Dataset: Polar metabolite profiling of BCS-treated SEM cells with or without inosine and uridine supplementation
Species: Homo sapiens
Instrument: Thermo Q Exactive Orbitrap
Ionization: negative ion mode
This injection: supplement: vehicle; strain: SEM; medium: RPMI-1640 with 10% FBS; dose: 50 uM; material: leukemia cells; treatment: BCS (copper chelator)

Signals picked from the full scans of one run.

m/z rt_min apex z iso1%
323.062 6.45 4.7e6 1 13
111.010 6.49 2.9e6 1 7
128.037 6.55 2.6e6 - -
89.024 6.62 3.1e6 - -
130.016 6.62 2.7e6 - -
111.010 6.62 2.4e6 - -
135.031 6.64 7.9e6 - -
190.037 6.66 3.6e6 - -
257.981 6.74 1.1e8 1 14
306.985 6.74 4.0e7 1 12
138.987 6.74 1.6e7 1 6
790.941 6.74 1.3e7 1 35
229.987 6.74 9.6e6 1 12
350.975 6.74 5.0e6 1 15
394.944 6.74 3.5e6 - -
394.938 6.74 2.7e6 - -
276.987 6.74 2.3e6 - -
275.979 6.74 2.3e6 - -
110.992 6.74 2.2e6 - -
273.976 6.74 2.0e6 - -
303.974 6.74 1.8e6 - -
103.004 6.76 2.2e6 - -
103.004 6.84 1.6e7 - -
195.052 6.85 9.1e6 1 8
245.043 6.85 6.9e6 1 7
339.074 6.85 3.5e6 1 11
367.069 6.85 3.2e6 1 16
103.004 6.89 4.1e7 - -
309.063 6.91 7.2e6 1 11
337.058 6.91 6.9e6 - -
89.024 6.91 2.2e6 - -
336.061 6.91 1.8e6 - -
279.053 6.93 4.7e7 - -
278.056 6.93 1.2e7 - -
75.009 6.93 2.3e6 - -
103.004 6.95 6.0e7 - -
165.041 6.95 2.6e7 1 6
135.031 6.97 2.2e8 1 5
320.998 6.97 2.8e6 1 9
163.026 6.99 2.4e8 1 6
280.056 6.99 4.2e6 1 24
307.048 7.01 9.0e7 1 9
306.051 7.01 2.2e7 - -
327.057 7.01 7.0e6 1 10
355.052 7.01 3.2e6 - -
101.025 7.01 2.2e6 - -
341.018 7.01 2.1e6 - -
369.013 7.01 2.1e6 - -
263.058 7.01 2.0e6 - -
349.039 7.01 2.0e6 - -
104.007 7.01 1.9e6 - -
335.043 7.09 8.5e7 1 11
334.047 7.09 2.1e7 - -
136.035 7.09 7.3e6 - -
87.009 7.09 2.0e6 - -
115.005 7.18 1.8e6 - -
365.993 7.20 3.9e6 1 17
94.981 7.26 3.0e6 - -
309.046 7.28 6.7e6 1 12
381.048 7.28 2.1e6 - -
144.008 7.32 2.4e6 - -
99.009 7.32 2.0e6 - -
351.038 7.34 2.1e6 - -
87.009 7.36 4.0e6 - -
147.020 7.40 2.8e6 - -
99.009 7.40 2.0e6 - -
363.038 7.45 7.9e6 1 13
87.009 7.45 4.3e6 - -
362.041 7.45 2.2e6 - -
145.009 7.51 3.3e6 - -
71.014 7.51 2.3e6 - -
345.027 7.53 1.9e6 - -
87.009 7.57 6.8e6 - -
664.119 7.57 1.9e6 1 29
99.009 7.59 3.3e6 - -
145.061 7.59 1.9e6 - -
98.967 7.59 1.8e6 - -
291.036 7.61 1.3e7 1 12
145.020 7.61 4.7e6 - -
182.989 7.61 2.6e6 1 10
71.014 7.63 3.7e6 - -
143.000 7.64 9.6e6 - -
175.016 7.64 1.9e6 - -
145.015 7.66 7.4e8 1 6
180.992 7.66 7.6e6 - -
214.997 7.66 3.7e6 1 8
319.048 7.66 2.0e6 - -
321.046 7.66 1.9e6 - -
99.009 7.68 5.0e6 - -
337.041 7.68 4.1e6 1 15
231.051 7.68 3.8e6 1 10
115.005 7.70 2.7e7 1 5
147.031 7.70 8.4e6 1 9
337.058 7.70 5.0e6 1 12
309.063 7.70 3.2e6 - -
161.010 7.70 2.8e6 1 13
145.063 7.70 2.0e6 - -
195.052 7.72 8.4e6 1 8
311.062 7.72 4.1e6 1 10
383.047 7.72 2.2e6 1 15
